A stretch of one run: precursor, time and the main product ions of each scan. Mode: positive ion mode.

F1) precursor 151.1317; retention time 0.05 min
109.0982 (5%) / 116.9274 (6%) / 120.0784 (8%) / 122.0967 (7%) / 128.9436 (4%) / 132.0041 (6%) / 132.9564 (7%) / 134.0968 (36%) / 135.1032 (100%) / 135.9239 (5%) / 136.1066 (26%) / 137.1019 (5%) / 145.9930 (6%) / 151.1324 (20%)

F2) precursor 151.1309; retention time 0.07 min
107.0685 (5%) / 117.0028 (7%) / 118.0751 (5%) / 119.0720 (5%) / 120.0805 (13%) / 122.0549 (6%) / 132.0046 (7%) / 132.9610 (5%) / 133.9312 (6%) / 134.0967 (28%) / 134.9511 (6%) / 135.1033 (100%) / 136.1075 (19%) / 136.1259 (5%) / 142.0616 (4%) / 151.1301 (34%)

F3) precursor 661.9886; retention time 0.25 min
207.0525 (8%) / 216.9260 (6%) / 219.0231 (4%) / 296.8940 (4%) / 320.8714 (7%) / 326.8839 (6%) / 464.8825 (4%) / 587.9542 (4%) / 659.9834 (100%) / 661.9857 (17%)

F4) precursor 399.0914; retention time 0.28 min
104.9884 (8%) / 118.0881 (13%) / 127.0859 (7%) / 142.9502 (8%) / 149.9989 (6%) / 150.9779 (6%) / 158.9183 (6%) / 160.0392 (18%) / 162.0453 (7%) / 164.0369 (8%) / 164.9286 (10%) / 180.9031 (48%) / 181.9675 (8%) / 182.9046 (6%) / 196.8768 (7%) / 198.9680 (6%) / 203.0480 (17%) / 215.0840 (6%) / 216.8834 (19%) / 217.0680 (14%) / 219.0248 (100%) / 221.0310 (7%) / 260.8430 (8%) / 269.1169 (6%) / 300.8583 (10%) / 304.8199 (7%) / 307.9168 (7%) / 324.8615 (8%)

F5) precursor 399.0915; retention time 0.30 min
116.0725 (8%) / 129.0679 (7%) / 130.9964 (7%) / 132.0651 (6%) / 134.0763 (6%) / 149.0143 (6%) / 158.9233 (7%) / 169.0088 (6%) / 180.9016 (16%) / 182.9010 (8%) / 189.0064 (6%) / 191.0201 (7%) / 201.0451 (8%) / 217.0675 (11%) / 218.0362 (6%) / 219.0267 (100%) / 219.0866 (8%) / 220.0272 (10%) / 221.0214 (16%) / 237.0199 (6%) / 239.9489 (7%) / 249.0228 (15%) / 280.0322 (6%) / 282.8535 (10%) / 286.0557 (7%) / 302.1018 (7%) / 302.8564 (6%) / 309.0493 (9%)

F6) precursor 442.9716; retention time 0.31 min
126.0559 (11%) / 135.0089 (12%) / 142.9468 (20%) / 153.9548 (11%) / 164.9296 (35%) / 180.9002 (11%) / 198.9707 (11%) / 201.0367 (11%) / 217.0704 (10%) / 219.0159 (11%) / 229.0372 (12%) / 244.8942 (29%) / 247.0700 (11%) / 249.0511 (12%) / 261.0110 (23%) / 261.0577 (100%) / 262.0279 (12%) / 262.9050 (58%) / 263.0085 (29%) / 265.0772 (10%) / 276.8474 (13%) / 285.0131 (13%) / 293.1204 (11%) / 306.9467 (14%) / 307.9691 (11%) / 345.0505 (11%) / 346.0406 (13%) / 348.1350 (11%)

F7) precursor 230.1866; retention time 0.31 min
100.0756 (15%) / 114.0657 (14%) / 115.9653 (6%) / 116.0683 (39%) / 117.0716 (11%) / 118.0840 (35%) / 128.9481 (11%) / 140.0501 (14%) / 140.0722 (12%) / 144.9583 (7%) / 150.1266 (12%) / 150.9569 (11%) / 154.0462 (14%) / 170.1128 (9%) / 182.0963 (10%) / 184.1089 (15%) / 195.0680 (12%) / 196.9574 (9%) / 213.1567 (11%) / 216.9766 (11%) / 228.1063 (14%) / 230.1851 (100%)

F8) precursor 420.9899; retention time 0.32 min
116.0681 (9%) / 124.9380 (13%) / 141.0315 (9%) / 142.9470 (100%) / 155.0283 (9%) / 185.9101 (9%) / 186.0709 (9%) / 193.0387 (11%) / 201.1070 (10%) / 203.0477 (9%) / 211.9167 (9%) / 225.0386 (10%) / 226.9684 (9%) / 262.9854 (13%) / 263.9796 (10%) / 271.0052 (9%) / 272.0073 (9%) / 272.9468 (8%) / 280.9440 (12%) / 283.0675 (10%) / 284.0595 (9%) / 290.0818 (9%) / 293.9453 (10%) / 303.0397 (12%) / 317.0883 (9%) / 323.0092 (20%) / 338.1347 (9%) / 419.0764 (10%)

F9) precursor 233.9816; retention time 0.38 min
93.0466 (41%) / 100.9694 (26%) / 107.0827 (24%) / 110.0707 (100%) / 114.9645 (23%) / 115.0838 (27%) / 116.9642 (42%) / 128.9501 (27%) / 132.0261 (25%) / 133.9647 (29%) / 144.0275 (25%) / 144.9582 (43%) / 149.0648 (24%) / 154.9390 (24%) / 155.0753 (22%) / 158.0486 (27%) / 161.9646 (30%) / 172.0590 (25%) / 185.9622 (25%) / 188.0524 (23%) / 191.0115 (24%) / 196.0392 (22%) / 200.0455 (29%) / 202.1186 (28%) / 204.0159 (23%) / 215.1041 (23%) / 217.0920 (46%) / 232.1239 (28%)

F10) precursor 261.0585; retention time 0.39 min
98.9837 (30%) / 100.9913 (13%) / 102.9912 (13%) / 115.0368 (12%) / 115.9822 (14%) / 118.0273 (13%) / 124.9587 (14%) / 128.0364 (12%) / 138.9990 (12%) / 140.9841 (18%) / 150.0483 (13%) / 155.0331 (15%) / 160.9769 (12%) / 166.0974 (13%) / 169.0007 (13%) / 173.0046 (21%) / 173.0505 (12%) / 186.0191 (18%) / 191.0169 (15%) / 198.0730 (16%) / 201.0394 (12%) / 211.1266 (16%) / 219.0190 (13%) / 229.0302 (27%) / 241.0323 (13%) / 242.0865 (17%) / 259.0388 (46%) / 261.0573 (100%)

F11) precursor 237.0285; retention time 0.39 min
98.9782 (10%) / 102.9286 (10%) / 110.0715 (19%) / 112.0235 (10%) / 116.9627 (19%) / 117.9689 (10%) / 128.9837 (9%) / 134.9670 (9%) / 136.9301 (10%) / 137.0501 (10%) / 138.0611 (11%) / 145.1043 (10%) / 154.0756 (13%) / 155.0281 (11%) / 156.0358 (11%) / 162.0290 (10%) / 162.1031 (10%) / 170.9181 (11%) / 176.9443 (9%) / 180.9055 (10%) / 191.0188 (27%) / 201.0028 (23%) / 201.1238 (10%) / 206.9400 (10%) / 207.1204 (23%) / 217.1061 (11%) / 235.1168 (100%) / 237.0317 (19%)

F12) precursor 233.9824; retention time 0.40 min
100.9646 (39%) / 102.0582 (65%) / 109.0761 (38%) / 110.0704 (100%) / 111.0697 (37%) / 115.9543 (63%) / 116.9603 (66%) / 119.0870 (39%) / 121.0738 (40%) / 133.0640 (37%) / 133.9635 (36%) / 137.0433 (79%) / 137.0676 (37%) / 141.0172 (39%) / 144.9581 (68%) / 145.0228 (37%) / 150.9810 (43%) / 158.9932 (38%) / 160.9881 (54%) / 163.1075 (41%) / 164.9657 (37%) / 171.9944 (43%) / 173.0112 (41%) / 177.9916 (56%) / 207.1234 (50%) / 212.0153 (41%) / 214.0691 (62%) / 219.0390 (37%)

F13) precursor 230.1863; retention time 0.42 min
97.9663 (12%) / 100.0757 (58%) / 100.9674 (11%) / 110.0663 (10%) / 113.0094 (10%) / 114.0910 (12%) / 115.9608 (12%) / 120.0664 (12%) / 130.0529 (22%) / 139.9886 (13%) / 141.9665 (14%) / 144.9892 (12%) / 149.0116 (15%) / 149.0529 (11%) / 150.0581 (12%) / 156.9840 (11%) / 161.9733 (11%) / 168.9775 (13%) / 171.0769 (11%) / 171.9996 (11%) / 183.0265 (13%) / 184.1059 (22%) / 188.9623 (11%) / 190.9635 (10%) / 213.0395 (13%) / 213.1557 (16%) / 228.0428 (13%) / 230.1835 (100%)

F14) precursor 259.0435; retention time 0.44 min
98.0668 (9%) / 98.9817 (9%) / 104.1112 (9%) / 115.9630 (9%) / 120.0664 (9%) / 129.0147 (10%) / 132.1003 (19%) / 135.0735 (11%) / 138.0153 (12%) / 140.0876 (10%) / 142.9487 (10%) / 148.0598 (18%) / 168.1016 (10%) / 187.9133 (9%) / 194.9707 (10%) / 195.0763 (10%) / 197.0493 (10%) / 202.1214 (11%) / 210.8232 (9%) / 211.0457 (11%) / 219.0250 (11%) / 225.8781 (10%) / 241.0280 (9%) / 241.0751 (9%) / 242.0278 (10%) / 242.0588 (10%) / 243.1344 (9%) / 259.0401 (100%)

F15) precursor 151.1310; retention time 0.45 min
98.9735 (6%) / 107.0724 (4%) / 110.0063 (4%) / 110.9770 (6%) / 111.9751 (6%) / 118.0685 (6%) / 119.0697 (4%) / 120.0075 (7%) / 120.0804 (16%) / 128.0230 (6%) / 129.0247 (7%) / 131.0286 (4%) / 132.0055 (7%) / 133.0089 (7%) / 133.0845 (5%) / 133.9356 (5%) / 134.0646 (6%) / 134.0944 (38%) / 135.1032 (100%) / 136.0107 (4%) / 136.1077 (22%) / 148.1055 (4%) / 148.1214 (7%) / 151.1297 (46%)

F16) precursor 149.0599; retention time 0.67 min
94.0817 (5%) / 104.0499 (6%) / 107.0437 (4%) / 107.0849 (5%) / 108.0778 (6%) / 110.0064 (4%) / 110.0941 (5%) / 120.0790 (20%) / 121.0740 (5%) / 130.0873 (4%) / 130.9991 (5%) / 131.9988 (5%) / 134.0964 (48%) / 135.1034 (100%) / 135.8496 (4%) / 136.1077 (9%) / 136.9267 (5%)

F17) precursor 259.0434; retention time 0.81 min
101.0675 (10%) / 131.0356 (8%) / 133.0159 (11%) / 141.9738 (8%) / 152.0567 (8%) / 152.1500 (6%) / 157.0121 (6%) / 162.9070 (9%) / 174.0260 (9%) / 185.9217 (9%) / 186.9244 (6%) / 195.0098 (8%) / 197.1221 (8%) / 199.0156 (9%) / 201.1861 (6%) / 207.1293 (8%) / 218.9952 (6%) / 219.1071 (9%) / 220.9344 (7%) / 227.8538 (5%) / 230.2514 (5%) / 238.8864 (6%) / 240.1245 (6%) / 243.0788 (7%) / 256.9329 (6%) / 257.1467 (6%) / 257.2425 (6%) / 259.0420 (100%)

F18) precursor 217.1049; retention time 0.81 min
95.0843 (13%) / 103.0398 (21%) / 116.0767 (13%) / 118.9197 (11%) / 128.9943 (16%) / 131.0356 (9%) / 136.9373 (10%) / 146.9949 (14%) / 152.9981 (10%) / 156.0087 (7%) / 159.0254 (12%) / 161.0124 (14%) / 165.0196 (11%) / 169.0579 (11%) / 169.0993 (9%) / 174.9909 (10%) / 177.9573 (11%) / 181.0932 (7%) / 186.9870 (7%) / 187.0332 (9%) / 187.1258 (7%) / 189.0008 (13%) / 193.0056 (9%) / 195.0125 (11%) / 197.0271 (9%) / 199.0099 (10%) / 209.0873 (10%) / 217.1041 (100%)

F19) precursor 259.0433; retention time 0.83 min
95.0823 (4%) / 111.9415 (6%) / 118.9677 (6%) / 129.0542 (5%) / 136.0050 (6%) / 138.0832 (5%) / 139.1095 (7%) / 140.9842 (4%) / 146.9949 (6%) / 152.0616 (5%) / 153.0424 (7%) / 162.0013 (7%) / 164.9838 (7%) / 165.1039 (4%) / 170.9990 (9%) / 177.0054 (4%) / 185.9027 (4%) / 199.0183 (6%) / 201.8840 (5%) / 209.1327 (6%) / 214.1334 (6%) / 222.0896 (5%) / 230.9828 (4%) / 231.9578 (5%) / 243.1005 (4%) / 244.0385 (4%) / 257.2554 (5%) / 259.0411 (100%)

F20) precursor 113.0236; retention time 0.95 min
95.0117 (100%) / 96.0154 (22%) / 113.0229 (78%)

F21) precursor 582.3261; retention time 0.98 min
115.0347 (10%) / 151.0374 (11%) / 155.0853 (9%) / 156.9522 (14%) / 169.1298 (10%) / 171.0822 (13%) / 205.0520 (10%) / 208.1386 (9%) / 216.1387 (9%) / 240.0966 (11%) / 240.1305 (18%) / 258.1560 (9%) / 303.1263 (10%) / 311.1693 (10%) / 335.9449 (9%) / 337.9798 (10%) / 350.8958 (13%) / 359.8927 (12%) / 397.8801 (12%) / 413.2622 (9%) / 443.0942 (15%) / 448.2199 (12%) / 456.9247 (10%) / 470.4151 (11%) / 479.2229 (9%) / 486.8732 (13%) / 509.2305 (9%) / 582.3239 (100%)

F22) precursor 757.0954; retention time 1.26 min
136.0654 (11%) / 201.0168 (10%) / 230.8347 (6%) / 405.8397 (11%) / 424.1602 (7%) / 425.1117 (6%) / 451.4029 (8%) / 519.9033 (8%) / 520.9929 (9%) / 561.0564 (9%) / 575.8561 (7%) / 579.0316 (7%) / 591.8889 (9%) / 593.0322 (8%) / 602.7943 (10%) / 603.0142 (7%) / 623.5760 (12%) / 634.6227 (7%) / 643.7349 (9%) / 644.0079 (100%) / 644.6492 (9%) / 645.0126 (36%) / 645.2911 (7%) / 645.9587 (8%) / 646.0042 (10%) / 648.5663 (8%) / 665.7080 (7%) / 712.9534 (13%)

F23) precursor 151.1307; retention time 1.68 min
106.0617 (8%) / 110.0022 (6%) / 118.0556 (10%) / 120.0804 (25%) / 121.0214 (10%) / 125.0234 (9%) / 132.0034 (14%) / 133.0871 (11%) / 134.0949 (48%) / 134.9441 (15%) / 135.1035 (100%) / 136.1040 (12%) / 136.1374 (8%) / 139.0157 (13%) / 139.0555 (6%) / 146.9974 (12%) / 148.1143 (8%) / 149.0264 (12%) / 151.1283 (42%)

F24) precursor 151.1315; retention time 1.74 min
104.0097 (8%) / 110.0105 (11%) / 110.9707 (5%) / 118.0058 (8%) / 118.9199 (5%) / 120.0815 (15%) / 121.0257 (6%) / 122.0955 (7%) / 123.0815 (8%) / 123.0992 (7%) / 124.0993 (7%) / 132.0017 (17%) / 132.0444 (8%) / 134.0972 (49%) / 135.1036 (100%) / 136.1087 (17%) / 148.1094 (8%) / 151.1294 (29%)

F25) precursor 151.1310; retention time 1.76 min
91.0487 (8%) / 98.9716 (9%) / 103.0539 (11%) / 107.0705 (9%) / 112.0531 (4%) / 115.0476 (11%) / 116.9360 (7%) / 116.9941 (7%) / 117.0630 (8%) / 120.0809 (20%) / 122.0988 (8%) / 125.0189 (10%) / 129.0497 (7%) / 132.0055 (9%) / 133.9288 (8%) / 134.0943 (53%) / 135.1033 (100%) / 136.1087 (30%) / 138.0505 (10%) / 141.0741 (5%) / 143.0667 (5%) / 148.1094 (12%) / 151.1331 (19%)

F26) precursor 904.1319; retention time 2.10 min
281.1087 (9%) / 283.1012 (28%) / 284.1086 (21%) / 485.5130 (8%) / 488.7855 (8%) / 493.2308 (6%) / 511.2672 (7%) / 522.9252 (7%) / 595.5403 (11%) / 602.9113 (12%) / 607.1017 (14%) / 623.0153 (10%) / 623.0491 (10%) / 625.7545 (8%) / 634.9133 (11%) / 644.0126 (100%) / 644.1034 (8%) / 644.5277 (9%) / 645.0009 (29%) / 647.9276 (7%) / 654.8050 (10%) / 707.7231 (13%) / 721.8286 (7%) / 767.2109 (8%) / 767.9719 (12%) / 788.0671 (10%) / 849.0049 (8%) / 885.0373 (7%)

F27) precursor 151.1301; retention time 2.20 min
106.0659 (11%) / 110.0023 (8%) / 110.9688 (5%) / 120.0814 (19%) / 132.0047 (17%) / 134.0948 (17%) / 135.1032 (100%) / 135.8821 (4%) / 136.1089 (25%) / 137.9384 (4%) / 139.0955 (7%) / 146.9902 (6%) / 151.1296 (29%)

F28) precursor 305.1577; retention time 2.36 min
95.0863 (10%) / 125.1058 (8%) / 133.1010 (10%) / 144.0803 (11%) / 149.0704 (8%) / 167.0610 (11%) / 173.1398 (8%) / 186.9190 (9%) / 200.9464 (9%) / 202.9147 (9%) / 203.9707 (8%) / 204.9326 (12%) / 207.9809 (10%) / 209.9776 (10%) / 221.1476 (14%) / 227.0915 (8%) / 232.0701 (8%) / 240.8808 (11%) / 254.0668 (10%) / 264.1189 (10%) / 279.1137 (8%) / 284.9358 (9%) / 285.2248 (15%) / 287.2487 (13%) / 288.0991 (8%) / 292.1330 (12%) / 298.9105 (9%) / 305.1562 (100%)

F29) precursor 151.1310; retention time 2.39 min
109.0130 (6%) / 110.0043 (11%) / 116.0660 (10%) / 120.0753 (7%) / 121.0849 (6%) / 132.0011 (6%) / 133.0803 (6%) / 134.0947 (78%) / 134.9442 (7%) / 135.1042 (100%) / 136.1074 (17%) / 151.1299 (20%)

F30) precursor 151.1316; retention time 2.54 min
95.0727 (13%) / 110.9750 (9%) / 116.9317 (10%) / 120.0792 (16%) / 121.0849 (13%) / 122.1076 (11%) / 128.0119 (9%) / 130.0079 (5%) / 130.9650 (7%) / 132.0023 (15%) / 133.0319 (10%) / 133.0848 (11%) / 134.0960 (31%) / 135.0551 (5%) / 135.1024 (100%) / 135.1691 (8%) / 136.1065 (30%) / 136.8652 (5%) / 139.0297 (13%) / 151.1303 (21%)

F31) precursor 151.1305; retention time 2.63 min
110.0085 (10%) / 110.0231 (6%) / 112.9566 (10%) / 115.0199 (10%) / 120.0425 (9%) / 120.0792 (9%) / 128.9819 (11%) / 131.9736 (9%) / 132.0045 (9%) / 132.0823 (13%) / 133.9265 (5%) / 134.0945 (25%) / 134.9557 (9%) / 135.1038 (100%) / 136.1054 (19%) / 136.1769 (4%) / 137.1062 (9%) / 137.1820 (6%) / 148.1106 (10%) / 151.1311 (36%)

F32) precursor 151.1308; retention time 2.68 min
88.0151 (7%) / 106.0636 (9%) / 110.0070 (9%) / 119.0669 (11%) / 120.0799 (16%) / 124.0994 (9%) / 129.0204 (10%) / 131.0539 (9%) / 132.0028 (18%) / 132.0766 (6%) / 132.1086 (10%) / 134.0952 (61%) / 135.0251 (5%) / 135.1028 (100%) / 136.1053 (27%) / 141.0458 (12%) / 148.1143 (8%) / 151.1292 (19%)

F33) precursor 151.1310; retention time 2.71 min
106.0618 (4%) / 107.0739 (4%) / 118.0665 (5%) / 120.0792 (8%) / 128.9866 (4%) / 134.0960 (38%) / 135.1034 (100%) / 136.1054 (12%) / 151.1307 (22%)

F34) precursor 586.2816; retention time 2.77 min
110.0733 (12%) / 116.0853 (13%) / 157.1045 (12%) / 183.0699 (11%) / 195.0738 (11%) / 255.1561 (13%) / 269.1267 (12%) / 295.1786 (11%) / 330.2066 (13%) / 344.1735 (12%) / 355.4368 (12%) / 360.9096 (11%) / 368.2016 (15%) / 396.1915 (12%) / 396.4489 (11%) / 400.2224 (11%) / 411.0729 (13%) / 430.7068 (11%) / 449.0678 (11%) / 460.9972 (11%) / 477.1998 (14%) / 484.7770 (12%) / 528.8817 (11%) / 559.1538 (11%) / 571.2664 (12%) / 575.2739 (20%) / 578.2947 (12%) / 586.2763 (100%)

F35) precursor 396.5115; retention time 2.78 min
141.1144 (71%) / 153.0967 (75%) / 153.1386 (71%) / 154.9963 (72%) / 158.0864 (84%) / 186.1037 (77%) / 229.7686 (69%) / 238.0475 (75%) / 246.0778 (67%) / 266.1216 (72%) / 270.9910 (87%) / 294.1060 (92%) / 303.1232 (98%) / 308.6716 (78%) / 310.1104 (81%) / 317.1331 (83%) / 323.1491 (98%) / 325.9918 (72%) / 332.6559 (69%) / 343.0520 (71%) / 344.9789 (88%) / 352.1202 (85%) / 355.0767 (85%) / 368.0994 (79%) / 379.1349 (81%) / 381.8408 (100%) / 387.1797 (81%) / 392.1492 (79%)

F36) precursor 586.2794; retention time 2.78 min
158.0914 (8%) / 229.1445 (10%) / 244.1220 (11%) / 272.1651 (11%) / 312.1782 (9%) / 329.1878 (9%) / 334.6989 (12%) / 351.0491 (10%) / 357.2288 (10%) / 384.1113 (14%) / 412.2115 (9%) / 416.2499 (8%) / 436.1095 (10%) / 467.2397 (13%) / 483.2357 (11%) / 493.2356 (8%) / 497.2687 (10%) / 499.4386 (9%) / 518.8421 (9%) / 536.5850 (9%) / 541.7422 (11%) / 545.1337 (10%) / 558.0107 (9%) / 567.2443 (10%) / 571.2662 (9%) / 575.3015 (12%) / 575.7936 (10%) / 586.2740 (100%)

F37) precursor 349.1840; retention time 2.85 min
130.0466 (8%) / 140.0690 (5%) / 165.0914 (5%) / 170.9472 (4%) / 184.9327 (7%) / 196.8542 (6%) / 226.1179 (4%) / 234.0634 (4%) / 240.0569 (5%) / 262.0144 (6%) / 275.0754 (6%) / 276.0269 (9%) / 287.9068 (5%) / 301.0271 (7%) / 305.8460 (3%) / 307.1107 (7%) / 309.2069 (6%) / 320.8172 (8%) / 323.0312 (5%) / 327.2190 (4%) / 331.1295 (5%) / 331.2035 (6%) / 332.0102 (5%) / 347.1375 (7%) / 347.2005 (4%) / 347.2487 (4%) / 349.1815 (100%)

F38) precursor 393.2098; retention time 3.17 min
127.0903 (7%) / 143.0882 (8%) / 158.0663 (8%) / 169.0036 (8%) / 184.0000 (8%) / 203.0707 (8%) / 205.0807 (8%) / 221.9296 (8%) / 237.0628 (10%) / 247.1075 (8%) / 250.0823 (7%) / 254.9177 (7%) / 260.9973 (8%) / 270.9188 (10%) / 291.9936 (9%) / 313.9281 (8%) / 318.1668 (13%) / 327.6582 (8%) / 327.9789 (7%) / 328.9094 (7%) / 329.9823 (9%) / 331.1837 (8%) / 338.9944 (10%) / 348.0044 (8%) / 360.0063 (8%) / 361.0910 (8%) / 390.1692 (11%) / 393.2096 (100%)

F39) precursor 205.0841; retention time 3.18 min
100.9915 (10%) / 103.0560 (14%) / 105.0129 (11%) / 110.9730 (12%) / 116.9533 (11%) / 125.0413 (13%) / 126.9737 (16%) / 145.0159 (6%) / 159.0889 (12%) / 160.9570 (9%) / 162.1155 (13%) / 163.0367 (10%) / 165.0069 (12%) / 169.0192 (10%) / 172.9933 (11%) / 180.9702 (17%) / 193.1938 (7%) / 205.0826 (100%)

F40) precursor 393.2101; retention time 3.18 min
99.0489 (8%) / 131.0767 (7%) / 162.0826 (7%) / 179.9782 (7%) / 182.0856 (8%) / 183.1453 (9%) / 188.9162 (7%) / 194.1049 (6%) / 195.0766 (8%) / 220.9583 (7%) / 240.0106 (9%) / 263.1431 (6%) / 267.9885 (6%) / 299.9817 (8%) / 317.1666 (8%) / 321.0916 (8%) / 322.9559 (7%) / 327.1001 (7%) / 327.2261 (7%) / 331.1744 (7%) / 338.9945 (8%) / 349.0065 (18%) / 358.0004 (14%) / 369.9872 (7%) / 370.1863 (7%) / 380.1237 (8%) / 386.1189 (7%) / 393.2085 (100%)

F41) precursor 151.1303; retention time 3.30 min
107.0706 (8%) / 107.0870 (12%) / 108.0798 (10%) / 110.0044 (8%) / 118.0622 (10%) / 120.0795 (18%) / 122.0954 (17%) / 124.0817 (9%) / 124.9790 (9%) / 128.0187 (9%) / 128.9843 (8%) / 132.0048 (10%) / 133.0046 (8%) / 134.0939 (33%) / 134.9396 (7%) / 135.1035 (100%) / 136.1059 (10%) / 139.0627 (9%) / 148.1122 (12%) / 149.0581 (8%) / 151.1308 (42%)

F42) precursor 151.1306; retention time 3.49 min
105.0741 (8%) / 107.0479 (9%) / 107.0726 (8%) / 110.0058 (11%) / 112.0363 (11%) / 118.9786 (9%) / 120.0808 (20%) / 121.0849 (9%) / 128.9842 (8%) / 132.0057 (13%) / 134.0965 (59%) / 135.1035 (100%) / 135.9842 (4%) / 136.1034 (10%) / 149.0702 (9%) / 149.1163 (11%) / 151.1288 (36%)

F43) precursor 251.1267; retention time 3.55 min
105.0680 (11%) / 126.9446 (14%) / 128.9911 (13%) / 134.0072 (7%) / 139.0134 (10%) / 167.0251 (8%) / 167.0997 (10%) / 182.0454 (6%) / 183.0295 (7%) / 187.9163 (8%) / 193.0389 (12%) / 193.0821 (29%) / 194.0855 (9%) / 195.1044 (9%) / 198.9593 (12%) / 210.9622 (10%) / 214.9148 (12%) / 217.0558 (15%) / 221.0234 (9%) / 232.9259 (10%) / 233.1092 (16%) / 234.9471 (10%) / 239.0404 (6%) / 239.9397 (10%) / 249.1014 (8%) / 249.1642 (9%) / 251.1240 (100%)

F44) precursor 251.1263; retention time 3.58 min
128.9843 (7%) / 151.0425 (8%) / 168.9416 (6%) / 169.9234 (5%) / 179.0705 (8%) / 179.9969 (6%) / 180.9514 (6%) / 190.1573 (6%) / 192.1660 (4%) / 193.0821 (66%) / 193.8693 (4%) / 193.9940 (4%) / 194.0855 (13%) / 194.9361 (6%) / 195.1044 (7%) / 204.9611 (9%) / 207.1638 (7%) / 208.1532 (3%) / 212.0708 (7%) / 227.1395 (5%) / 233.1131 (9%) / 245.0034 (8%) / 251.1231 (100%)

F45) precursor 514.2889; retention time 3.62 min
84.0830 (10%) / 115.0840 (10%) / 141.0931 (12%) / 142.0450 (9%) / 155.0806 (9%) / 159.0768 (9%) / 187.0692 (21%) / 197.1363 (10%) / 229.1535 (100%) / 230.1569 (30%) / 265.9334 (10%) / 286.1387 (17%) / 301.1411 (9%) / 314.9270 (9%) / 328.2242 (9%) / 337.0809 (9%) / 339.9847 (10%) / 383.1892 (12%) / 383.6631 (9%) / 398.7824 (10%) / 430.2072 (9%) / 451.0515 (9%) / 468.1352 (9%) / 471.1932 (10%) / 493.7089 (10%) / 503.2265 (9%) / 511.4974 (14%) / 514.2941 (12%)

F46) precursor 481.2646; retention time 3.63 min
136.0052 (10%) / 152.0790 (12%) / 163.0468 (11%) / 171.0356 (10%) / 171.1085 (20%) / 179.0610 (11%) / 222.1077 (14%) / 251.1158 (11%) / 254.1526 (11%) / 269.0680 (13%) / 269.1693 (11%) / 278.0542 (12%) / 293.9798 (14%) / 305.0181 (12%) / 349.1017 (14%) / 349.1575 (10%) / 353.8627 (12%) / 356.1126 (10%) / 383.1798 (13%) / 383.6709 (11%) / 401.8685 (10%) / 402.9065 (10%) / 407.7869 (13%) / 410.9398 (13%) / 420.1817 (12%) / 426.9729 (11%) / 436.0598 (11%) / 481.2623 (100%)

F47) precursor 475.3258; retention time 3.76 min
131.9920 (13%) / 154.0191 (10%) / 201.1101 (14%) / 219.0513 (9%) / 230.1610 (8%) / 243.0386 (8%) / 251.0968 (7%) / 259.1102 (8%) / 261.8533 (9%) / 267.1066 (8%) / 273.0918 (9%) / 283.0788 (10%) / 284.9157 (8%) / 301.0753 (8%) / 326.1757 (11%) / 328.9564 (8%) / 335.2016 (8%) / 341.2445 (10%) / 343.9705 (10%) / 349.9575 (8%) / 391.0818 (9%) / 451.2255 (7%) / 452.5367 (7%) / 457.9767 (8%) / 458.1386 (8%) / 464.7223 (10%) / 465.0269 (13%) / 475.3236 (100%)

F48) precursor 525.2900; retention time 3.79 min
188.0692 (9%) / 197.0637 (9%) / 217.0748 (10%) / 243.0388 (10%) / 268.9898 (12%) / 283.0738 (10%) / 286.0289 (10%) / 313.0585 (10%) / 323.9941 (10%) / 328.6544 (9%) / 329.0793 (9%) / 339.2183 (10%) / 354.9906 (9%) / 363.2084 (12%) / 379.1933 (11%) / 382.0004 (15%) / 389.0970 (11%) / 389.8708 (11%) / 416.1568 (9%) / 446.2090 (10%) / 457.9684 (9%) / 464.5209 (9%) / 465.0143 (10%) / 491.5754 (11%) / 505.2804 (16%) / 505.7881 (9%) / 518.2579 (10%) / 525.2840 (100%)

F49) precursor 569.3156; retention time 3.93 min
106.0454 (6%) / 224.9702 (8%) / 248.9413 (8%) / 249.0763 (8%) / 268.0928 (6%) / 269.1301 (6%) / 280.1122 (6%) / 301.0755 (5%) / 353.0807 (6%) / 365.0502 (8%) / 378.0198 (6%) / 399.2397 (7%) / 401.9563 (6%) / 402.9624 (8%) / 412.2238 (6%) / 421.0430 (5%) / 427.9399 (6%) / 440.4972 (5%) / 452.4102 (6%) / 470.9599 (5%) / 478.2178 (8%) / 483.0085 (7%) / 491.7033 (7%) / 518.8877 (6%) / 528.7720 (11%) / 536.2303 (8%) / 567.2067 (8%) / 569.3107 (100%)

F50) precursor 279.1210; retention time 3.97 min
100.9856 (7%) / 134.1017 (6%) / 149.0217 (13%) / 161.8876 (5%) / 184.9977 (7%) / 190.0010 (8%) / 190.1547 (7%) / 191.1054 (6%) / 195.0294 (6%) / 195.9115 (7%) / 202.0398 (6%) / 203.0198 (5%) / 206.1196 (6%) / 207.0665 (6%) / 216.0572 (8%) / 216.9210 (6%) / 218.8864 (6%) / 219.0632 (7%) / 228.0854 (7%) / 232.1077 (8%) / 238.9697 (5%) / 239.8781 (8%) / 244.8229 (11%) / 254.0416 (8%) / 256.2642 (5%) / 257.9487 (10%) / 277.0963 (9%) / 279.1183 (100%)

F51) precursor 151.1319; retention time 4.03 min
104.0078 (10%) / 106.0656 (9%) / 107.0479 (7%) / 107.0722 (7%) / 108.0530 (10%) / 120.0818 (7%) / 132.0026 (13%) / 134.0955 (46%) / 135.1034 (100%) / 136.1089 (13%) / 148.1095 (8%) / 149.1139 (8%) / 151.1297 (20%)

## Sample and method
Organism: Streptococcus mitis
Mass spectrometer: maXis
Material: biofilm extract
Project: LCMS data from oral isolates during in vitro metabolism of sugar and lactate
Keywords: oral bacteria
